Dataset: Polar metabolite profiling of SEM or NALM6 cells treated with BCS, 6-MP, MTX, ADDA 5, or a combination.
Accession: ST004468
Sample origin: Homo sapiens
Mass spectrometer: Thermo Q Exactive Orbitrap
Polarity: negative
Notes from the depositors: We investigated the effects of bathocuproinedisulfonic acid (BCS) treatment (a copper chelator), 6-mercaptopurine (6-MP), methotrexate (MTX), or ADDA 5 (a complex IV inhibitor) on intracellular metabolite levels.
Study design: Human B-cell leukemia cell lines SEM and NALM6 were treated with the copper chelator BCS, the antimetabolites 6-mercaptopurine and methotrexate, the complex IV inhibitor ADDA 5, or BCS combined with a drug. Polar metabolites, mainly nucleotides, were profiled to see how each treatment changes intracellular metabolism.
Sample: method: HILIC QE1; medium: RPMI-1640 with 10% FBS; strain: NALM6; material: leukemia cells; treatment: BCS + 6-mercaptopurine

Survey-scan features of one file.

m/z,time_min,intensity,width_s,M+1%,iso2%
347.063,7.01,8.7e5,6,-,-
276.073,7.01,7.1e5,5,-,-
275.014,7.01,5.2e5,7,-,-
251.988,7.01,4.7e5,6,-,-
396.971,7.01,4.6e5,5,-,-
291.036,7.06,5.9e6,4,-,-
317.033,7.11,7.3e6,4,11,5
313.018,7.11,6.8e6,3,14,23
345.028,7.11,6.2e6,4,13,1
334.047,7.11,5.8e6,4,-,-
320.063,7.11,5.8e6,3,11,-
337.042,7.11,5.7e6,4,13,-
289.038,7.11,4.6e6,4,13,-
175.025,7.11,4.5e6,8,-,-
250.985,7.11,3.6e6,4,-,-
299.022,7.11,3.6e6,3,8,-
305.016,7.11,3.6e6,4,11,-
333.028,7.11,3.5e6,4,10,-
379.034,7.11,3.2e6,4,-,-
323.043,7.11,2.7e6,4,12,-
222.992,7.11,2.4e6,4,-,-
316.068,7.11,2.3e6,10,12,-
362.043,7.11,2.3e6,4,-,-
364.992,7.11,2.0e6,4,-,-
230.067,7.11,2.0e6,4,-,-
350.042,7.11,2.0e6,4,-,-
247.047,7.11,1.9e6,4,-,-
277.057,7.11,1.8e6,4,-,-
229.977,7.11,1.8e6,4,-,-
231.051,7.11,1.7e6,4,20,-
344.031,7.11,1.6e6,4,-,-
273.073,7.11,1.6e6,4,-,-
381.049,7.11,1.6e6,4,-,-
316.036,7.11,1.5e6,4,-,-
305.033,7.11,1.5e6,4,-,-
261.062,7.11,1.5e6,4,-,-
283.988,7.11,1.4e6,4,-,-
382.965,7.11,1.4e6,4,28,-
331.029,7.11,1.4e6,4,-,-
302.052,7.11,1.4e6,4,-,-
361.023,7.11,1.3e6,4,-,-
353.054,7.11,1.2e6,4,-,-
367.033,7.11,1.2e6,4,-,-
349.023,7.11,1.2e6,4,-,-
298.026,7.11,1.1e6,4,-,-
288.041,7.11,1.1e6,4,-,-
168.012,7.11,1.1e6,6,-,-
292.068,7.11,1.1e6,4,-,-
323.062,7.11,1.0e6,4,22,-
332.032,7.11,1.0e6,4,-,-
328.992,7.11,1.0e6,4,-,-
241.047,7.11,1.0e6,4,-,-
235.046,7.11,1.0e6,4,-,-
245.972,7.11,1.0e6,4,-,-
229.959,7.11,9.9e5,4,-,-
276.988,7.11,9.4e5,4,-,-
297.006,7.11,8.8e5,4,-,-
310.051,7.11,8.7e5,5,-,-
177.041,7.11,8.4e5,8,-,-
293.176,7.11,8.2e5,4,-,-
303.035,7.11,8.2e5,4,-,-
319.049,7.11,8.1e5,4,-,-
275.041,7.11,8.0e5,4,-,-
355.053,7.11,8.0e5,5,-,-
375.999,7.11,7.8e5,5,34,-
358.040,7.11,7.8e5,4,-,-
466.086,7.11,7.6e5,4,-,-
183.013,7.11,7.5e5,13,-,-
332.993,7.11,7.2e5,4,-,-
275.003,7.11,7.1e5,4,-,-
322.047,7.11,7.0e5,5,-,-
229.987,7.11,7.0e5,4,-,-
684.958,7.11,6.8e5,5,38,-
245.031,7.11,6.0e5,4,-,-
289.021,7.11,5.8e5,5,-,-
311.062,7.11,5.8e5,5,-,-
336.021,7.11,5.8e5,4,-,-
449.106,7.11,5.5e5,10,-,-
308.099,7.11,5.5e5,4,-,-
297.023,7.11,5.1e5,4,-,-
353.090,7.11,5.1e5,5,-,-
340.967,7.11,5.0e5,4,-,-
426.062,7.11,5.0e5,5,-,-
364.119,7.11,4.8e5,4,-,-
232.047,7.11,4.8e5,4,-,-
563.950,7.11,4.8e5,5,-,-
233.031,7.11,4.8e5,4,-,-
305.052,7.11,4.8e5,4,-,-
267.009,7.11,4.7e5,3,-,-
380.065,7.11,4.5e5,4,-,-
99.009,7.14,6.4e6,8,-,-
71.014,7.14,4.7e6,6,-,-
127.004,7.14,3.5e6,10,-,-
101.025,7.14,3.4e6,8,-,-
111.009,7.14,2.6e6,10,-,-
117.019,7.14,2.0e6,10,-,-
145.026,7.14,1.4e6,6,-,-
337.042,7.17,5.6e6,4,-,-
309.047,7.17,3.7e6,4,-,-
226.997,7.17,2.0e6,4,-,-
160.991,7.17,1.8e6,6,-,-
85.030,7.17,1.4e6,5,-,-
307.031,7.17,8.6e5,4,-,-
293.052,7.17,7.7e5,4,-,-
208.986,7.17,6.9e5,6,-,-
228.993,7.17,5.6e5,4,-,-
85.004,7.19,8.1e5,11,-,-
174.017,7.22,9.8e5,8,-,-
306.986,7.33,6.5e6,3,15,-
99.009,7.33,5.9e6,14,-,-
363.039,7.33,5.8e6,3,-,-
249.062,7.33,5.7e6,3,11,-
345.028,7.33,5.6e6,3,-,-
96.970,7.33,5.5e6,6,-,-
341.975,7.33,5.2e6,4,10,11
242.080,7.33,5.0e6,3,7,-
231.063,7.33,5.0e6,3,8,-
195.811,7.33,4.9e6,6,-,-
364.058,7.33,4.6e6,3,-,-
335.043,7.33,3.9e6,3,-,-
379.033,7.33,3.4e6,3,7,-
199.805,7.33,3.4e6,5,-,-
390.037,7.33,3.3e6,3,-,-
190.036,7.33,2.9e6,10,-,-
305.016,7.33,2.8e6,3,12,-
335.017,7.33,2.7e6,3,-,-
106.996,7.33,2.7e6,6,-,-
160.842,7.33,2.5e6,5,-,-
319.048,7.33,2.4e6,3,13,22
141.020,7.33,2.4e6,6,-,-
337.058,7.33,2.4e6,3,10,-
123.999,7.33,2.3e6,6,-,-
320.063,7.33,2.2e6,3,18,-
353.054,7.33,2.0e6,4,-,-
231.051,7.33,2.0e6,4,17,-
283.988,7.33,1.9e6,3,-,-
228.994,7.33,1.9e6,5,-,-
362.043,7.33,1.9e6,4,-,-
94.981,7.33,1.8e6,8,-,-
382.966,7.33,1.7e6,3,13,-
247.046,7.33,1.5e6,3,-,-
202.973,7.33,1.5e6,6,-,-
344.032,7.33,1.4e6,4,-,-
402.117,7.33,1.4e6,3,5,-
249.026,7.33,1.4e6,3,-,-
148.022,7.33,1.3e6,6,-,-
331.073,7.33,1.3e6,4,-,-
140.983,7.33,1.2e6,6,-,-
309.064,7.33,1.2e6,3,-,-
309.047,7.33,1.1e6,5,-,-
348.058,7.33,1.1e6,3,-,-
275.042,7.33,1.0e6,3,-,-
229.977,7.33,1.0e6,3,-,-
206.031,7.33,1.0e6,8,-,-
361.023,7.33,9.6e5,4,-,-
291.084,7.33,9.3e5,3,-,-
230.067,7.33,9.1e5,3,-,-
409.044,7.33,8.8e5,4,-,-
431.078,7.33,8.6e5,4,-,-
259.985,7.33,8.5e5,4,-,-
439.150,7.33,8.5e5,4,-,-
222.992,7.33,8.3e5,4,-,-
318.053,7.33,8.2e5,4,-,-
336.063,7.33,8.0e5,4,-,-
235.046,7.33,7.7e5,4,-,-
378.037,7.33,7.2e5,4,-,-
293.052,7.33,7.1e5,3,-,-
94.925,7.33,7.0e5,8,-,-
160.025,7.33,6.4e5,6,-,-
276.988,7.33,6.2e5,4,-,-
269.880,7.33,6.2e5,4,-,-
454.058,7.33,6.2e5,4,-,-
245.031,7.33,6.2e5,4,-,-
477.070,7.33,5.9e5,3,-,-
138.986,7.33,5.6e5,6,-,-
405.068,7.33,5.6e5,4,-,-
355.053,7.33,5.6e5,5,-,-
406.044,7.33,5.4e5,4,-,-
493.065,7.33,5.4e5,4,-,-
371.047,7.33,5.3e5,5,-,-
467.086,7.33,5.2e5,4,-,-
321.081,7.33,5.0e5,4,-,-
408.048,7.33,4.7e5,5,-,-
80.965,7.33,4.7e5,6,-,-
185.987,7.33,4.6e5,10,-,-
465.071,7.33,4.6e5,4,-,-
248.078,7.33,4.6e5,4,-,-
209.031,7.36,1.7e6,8,-,-
145.060,7.36,1.5e6,6,-,-
145.001,7.36,1.4e6,6,-,-
144.966,7.36,8.7e5,6,-,-
226.013,7.36,8.5e5,5,-,-
341.975,7.44,4.0e6,5,12,-
292.073,7.44,2.8e6,4,15,-
305.016,7.44,2.6e6,5,9,-
249.026,7.44,7.5e5,8,-,-
237.062,7.44,6.4e5,5,-,-
134.047,7.44,6.4e5,10,-,-
319.032,7.44,4.8e5,4,-,-
355.052,7.44,4.5e5,6,-,-
